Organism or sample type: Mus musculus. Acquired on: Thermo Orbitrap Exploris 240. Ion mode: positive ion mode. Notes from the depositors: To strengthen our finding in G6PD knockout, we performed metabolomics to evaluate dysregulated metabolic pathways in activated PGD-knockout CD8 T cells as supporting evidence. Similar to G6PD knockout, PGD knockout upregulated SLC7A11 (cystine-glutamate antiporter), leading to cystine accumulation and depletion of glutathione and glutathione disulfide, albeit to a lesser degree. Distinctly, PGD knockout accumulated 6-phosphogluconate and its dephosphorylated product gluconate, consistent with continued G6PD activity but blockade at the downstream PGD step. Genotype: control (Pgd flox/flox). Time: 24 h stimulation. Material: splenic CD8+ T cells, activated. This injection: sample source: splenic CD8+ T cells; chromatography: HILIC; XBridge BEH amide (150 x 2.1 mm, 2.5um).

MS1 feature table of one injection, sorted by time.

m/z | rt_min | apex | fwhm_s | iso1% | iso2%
260.081 | 1.15 | 1.5e5 | 19 | - | -
371.352 | 1.79 | 2.6e5 | 6 | 22 | -
393.333 | 1.79 | 6.1e4 | 5 | - | -
389.362 | 1.81 | 1.4e5 | 5 | - | -
372.259 | 1.81 | 1.3e5 | 74 | - | -
536.350 | 1.81 | 6.1e4 | 6 | - | -
491.292 | 1.83 | 1.8e5 | 8 | 29 | -
388.378 | 1.83 | 7.6e4 | 6 | - | -
486.346 | 1.85 | 3.3e5 | 8 | 29 | -
520.355 | 1.85 | 1.3e5 | 10 | 31 | -
195.117 | 1.85 | 4.0e4 | 35 | - | -
458.314 | 1.85 | 3.8e4 | 9 | - | -
492.324 | 1.87 | 6.2e5 | 7 | 29 | 4
603.404 | 1.87 | 3.3e5 | 12 | - | -
566.303 | 1.87 | 3.3e5 | 6 | - | -
301.205 | 1.87 | 1.9e5 | 36 | 9 | -
210.899 | 1.87 | 1.6e5 | 10 | - | -
508.318 | 1.87 | 1.1e5 | 6 | - | -
440.267 | 1.87 | 9.4e4 | 9 | 24 | -
475.297 | 1.87 | 8.3e4 | 8 | - | -
257.178 | 1.87 | 8.0e4 | 15 | - | -
262.080 | 1.87 | 4.9e4 | 17 | - | -
583.330 | 1.87 | 4.5e4 | 4 | - | -
509.279 | 1.89 | 5.4e5 | 9 | 31 | 5
135.102 | 1.89 | 3.2e5 | 11 | - | -
610.333 | 1.89 | 1.4e5 | 9 | 31 | -
212.897 | 1.89 | 1.1e5 | 13 | - | -
525.253 | 1.89 | 9.0e4 | 9 | 34 | -
662.466 | 1.89 | 7.0e4 | 11 | 47 | -
643.375 | 1.89 | 6.3e4 | 9 | 39 | -
608.372 | 1.89 | 6.2e4 | 9 | 37 | -
197.127 | 1.89 | 4.5e4 | 12 | - | -
180.159 | 1.89 | 4.1e4 | 24 | - | -
304.175 | 1.89 | 4.1e4 | 20 | - | -
716.513 | 1.89 | 4.0e4 | 10 | 49 | -
575.396 | 1.89 | 3.7e4 | 11 | - | -
576.382 | 1.90 | 6.4e5 | 11 | 35 | 7
487.297 | 1.90 | 4.7e5 | 7 | 27 | -
574.366 | 1.90 | 2.7e5 | 11 | 34 | -
212.149 | 1.90 | 1.1e5 | 12 | - | -
484.331 | 1.90 | 1.1e5 | 9 | 23 | -
625.413 | 1.90 | 9.1e4 | 11 | 46 | -
990.614 | 1.90 | 8.0e4 | 5 | 65 | -
644.455 | 1.90 | 7.7e4 | 10 | 50 | -
973.587 | 1.90 | 7.1e4 | 6 | 62 | -
582.301 | 1.90 | 5.2e4 | 7 | - | -
207.159 | 1.90 | 4.9e4 | 17 | - | -
133.090 | 1.90 | 4.7e4 | 11 | - | -
438.379 | 1.90 | 4.7e4 | 30 | - | -
193.143 | 1.90 | 4.5e4 | 18 | - | -
652.379 | 1.90 | 4.2e4 | 7 | - | -
189.057 | 1.90 | 4.1e4 | 9 | - | -
386.363 | 1.90 | 4.0e4 | 11 | - | -
126.082 | 1.90 | 3.8e4 | 7 | - | -
559.215 | 1.92 | 7.5e5 | 5 | 38 | 5
604.412 | 1.92 | 4.7e5 | 11 | 37 | 9
388.254 | 1.92 | 2.9e5 | 39 | 19 | -
590.408 | 1.92 | 2.2e5 | 9 | 32 | -
633.476 | 1.92 | 2.2e5 | 11 | 38 | -
618.439 | 1.92 | 2.1e5 | 11 | 37 | -
677.502 | 1.92 | 1.8e5 | 11 | 45 | 11
649.471 | 1.92 | 1.7e5 | 7 | 41 | -
602.397 | 1.92 | 1.1e5 | 11 | - | -
599.397 | 1.92 | 1.1e5 | 11 | 32 | -
605.444 | 1.92 | 8.6e4 | 7 | 37 | -
330.210 | 1.92 | 7.7e4 | 7 | - | -
688.482 | 1.92 | 6.1e4 | 9 | 41 | -
358.241 | 1.92 | 5.9e4 | 7 | - | -
482.405 | 1.92 | 5.1e4 | 21 | - | -
189.138 | 1.92 | 4.7e4 | 16 | - | -
195.117 | 1.92 | 4.5e4 | 31 | - | -
634.435 | 1.92 | 4.4e4 | 10 | - | -
577.414 | 1.92 | 4.4e4 | 6 | - | -
643.424 | 1.94 | 4.7e5 | 11 | 40 | -
601.413 | 1.94 | 2.0e5 | 12 | 37 | -
532.375 | 1.94 | 1.6e5 | 11 | 25 | -
317.151 | 1.94 | 1.3e5 | 8 | - | -
143.154 | 1.94 | 6.6e4 | 17 | - | -
144.138 | 1.94 | 5.9e4 | 12 | - | -
160.133 | 1.94 | 5.2e4 | 17 | - | -
185.184 | 1.94 | 4.3e4 | 17 | - | -
227.660 | 1.94 | 4.1e4 | 11 | - | -
587.209 | 1.94 | 4.0e4 | 4 | - | -
242.071 | 1.94 | 3.9e4 | 17 | - | -
238.228 | 1.94 | 3.8e4 | 16 | - | -
597.382 | 1.94 | 3.7e4 | 11 | - | -
211.199 | 1.96 | 1.1e5 | 15 | - | -
212.212 | 1.96 | 9.1e4 | 17 | - | -
532.312 | 1.96 | 6.4e4 | 15 | - | -
223.191 | 1.96 | 5.4e4 | 17 | - | -
629.300 | 1.96 | 5.0e4 | 7 | - | -
195.127 | 1.96 | 4.6e4 | 17 | - | -
476.307 | 1.96 | 4.2e4 | 31 | - | -
157.137 | 1.96 | 4.1e4 | 11 | - | -
241.184 | 1.97 | 1.8e5 | 29 | - | -
884.544 | 1.97 | 1.6e5 | 6 | 50 | -
886.560 | 1.97 | 1.3e5 | 6 | 57 | -
888.575 | 1.97 | 1.1e5 | 6 | 55 | -
432.280 | 1.97 | 9.9e4 | 39 | - | -
860.544 | 1.97 | 6.4e4 | 6 | - | -
468.389 | 1.97 | 4.3e4 | 16 | - | -
838.560 | 1.99 | 9.7e4 | 5 | 45 | -
862.560 | 1.99 | 7.5e4 | 6 | 52 | -
300.184 | 1.99 | 6.6e4 | 25 | - | -
836.544 | 1.99 | 4.7e4 | 5 | - | -
251.223 | 1.99 | 4.4e4 | 17 | - | -
864.575 | 1.99 | 4.4e4 | 5 | - | -
139.126 | 1.99 | 4.2e4 | 10 | - | -
840.575 | 1.99 | 4.2e4 | 5 | - | -
742.516 | 2.01 | 4.0e4 | 6 | - | -
288.191 | 2.01 | 3.9e4 | 31 | - | -
164.070 | 2.05 | 3.9e4 | 9 | - | -
813.575 | 2.08 | 6.1e4 | 7 | 48 | -
811.560 | 2.08 | 4.9e4 | 5 | - | -
837.575 | 2.08 | 4.2e4 | 5 | - | -
377.045 | 2.10 | 4.0e4 | 7 | - | -
507.438 | 2.12 | 4.6e5 | 7 | 26 | -
227.656 | 2.12 | 9.7e4 | 7 | - | -
493.422 | 2.14 | 6.0e4 | 8 | - | -
502.210 | 2.16 | 8.1e4 | 5 | - | -
309.127 | 2.18 | 2.4e5 | 6 | 15 | -
557.279 | 2.18 | 1.4e5 | 5 | - | -
788.544 | 2.18 | 6.2e4 | 8 | 44 | -
438.298 | 2.18 | 5.5e4 | 5 | - | -
542.243 | 2.20 | 4.5e5 | 6 | 25 | -
577.519 | 2.20 | 3.0e5 | 6 | 38 | 21
324.217 | 2.20 | 2.6e5 | 6 | - | -
583.295 | 2.20 | 1.3e5 | 6 | - | -
506.172 | 2.20 | 1.1e5 | 6 | - | -
794.591 | 2.20 | 1.0e5 | 7 | 52 | -
771.515 | 2.20 | 8.9e4 | 8 | 39 | 31
629.300 | 2.20 | 8.3e4 | 6 | - | -
715.354 | 2.20 | 6.4e4 | 8 | 29 | -
792.576 | 2.20 | 4.5e4 | 8 | 52 | -
370.278 | 2.22 | 2.2e5 | 7 | 19 | 19
451.376 | 2.24 | 3.4e5 | 5 | 21 | -
683.269 | 2.24 | 2.1e5 | 5 | 42 | -
568.457 | 2.24 | 9.2e4 | 5 | 40 | -
433.194 | 2.24 | 6.1e4 | 4 | - | -
356.262 | 2.24 | 4.2e4 | 5 | - | -
766.560 | 2.26 | 4.0e5 | 13 | - | -
540.426 | 2.26 | 3.0e5 | 4 | 34 | -
465.391 | 2.26 | 7.0e4 | 4 | - | -
437.360 | 2.26 | 7.0e4 | 4 | - | -
673.326 | 2.26 | 6.9e4 | 6 | - | -
647.197 | 2.26 | 6.9e4 | 5 | - | -
342.246 | 2.26 | 4.7e4 | 5 | - | -
386.272 | 2.27 | 9.9e4 | 4 | - | -
420.217 | 2.27 | 4.7e4 | 4 | - | -
364.231 | 2.27 | 4.2e4 | 5 | - | -
719.346 | 2.29 | 4.8e5 | 6 | 31 | -
149.023 | 2.29 | 4.2e5 | 4 | - | -
878.284 | 2.29 | 4.1e5 | 6 | 71 | 59
302.215 | 2.29 | 3.5e5 | 5 | - | -
184.060 | 2.29 | 3.3e5 | 5 | - | -
952.303 | 2.29 | 2.1e5 | 6 | 89 | 68
721.363 | 2.29 | 1.9e5 | 5 | - | -
707.106 | 2.29 | 1.9e5 | 7 | 50 | -
189.058 | 2.29 | 1.4e5 | 7 | - | -
737.357 | 2.29 | 1.3e5 | 5 | - | -
732.342 | 2.29 | 1.3e5 | 5 | - | -
965.298 | 2.29 | 8.8e4 | 5 | 75 | 66
934.641 | 2.29 | 5.5e4 | 4 | - | -
337.143 | 2.29 | 3.9e4 | 6 | - | -
762.560 | 2.31 | 7.0e5 | 7 | 53 | 15
804.265 | 2.31 | 6.7e5 | 6 | 66 | 53
136.112 | 2.31 | 6.6e5 | 47 | - | -
288.199 | 2.31 | 6.1e5 | 4 | - | -
411.105 | 2.31 | 5.9e5 | 5 | - | -
998.290 | 2.31 | 4.4e5 | 8 | 89 | -
676.305 | 2.31 | 4.2e5 | 6 | 30 | -
682.364 | 2.31 | 4.2e5 | 4 | 40 | -
691.315 | 2.31 | 4.1e5 | 6 | 30 | -
819.581 | 2.31 | 3.9e5 | 9 | 57 | 17
353.048 | 2.31 | 3.7e5 | 6 | 24 | -
501.336 | 2.31 | 3.5e5 | 5 | 30 | -
646.258 | 2.31 | 3.1e5 | 6 | 22 | -
752.539 | 2.31 | 2.7e5 | 7 | 56 | -
801.571 | 2.31 | 2.2e5 | 9 | 51 | -
667.191 | 2.31 | 2.0e5 | 5 | - | -
705.295 | 2.31 | 1.7e5 | 6 | - | -
817.260 | 2.31 | 1.7e5 | 6 | 66 | 49
709.326 | 2.31 | 1.5e5 | 5 | - | -
688.268 | 2.31 | 1.5e5 | 6 | - | -
698.500 | 2.31 | 1.4e5 | 7 | 52 | -
891.279 | 2.31 | 1.4e5 | 5 | 78 | 64
707.311 | 2.31 | 1.4e5 | 6 | - | -
723.306 | 2.31 | 1.3e5 | 5 | - | -
386.327 | 2.31 | 1.2e5 | 4 | - | -
794.549 | 2.31 | 1.2e5 | 6 | 61 | -
672.273 | 2.31 | 1.2e5 | 9 | - | -
680.444 | 2.31 | 1.2e5 | 6 | - | -
692.299 | 2.31 | 1.2e5 | 10 | - | -
801.553 | 2.31 | 1.2e5 | 6 | - | -
751.337 | 2.31 | 1.2e5 | 5 | - | -
693.331 | 2.31 | 1.1e5 | 5 | - | -
663.285 | 2.31 | 1.0e5 | 4 | - | -
733.326 | 2.31 | 9.9e4 | 5 | - | -
775.556 | 2.31 | 9.7e4 | 8 | - | -
735.342 | 2.31 | 9.4e4 | 7 | - | -
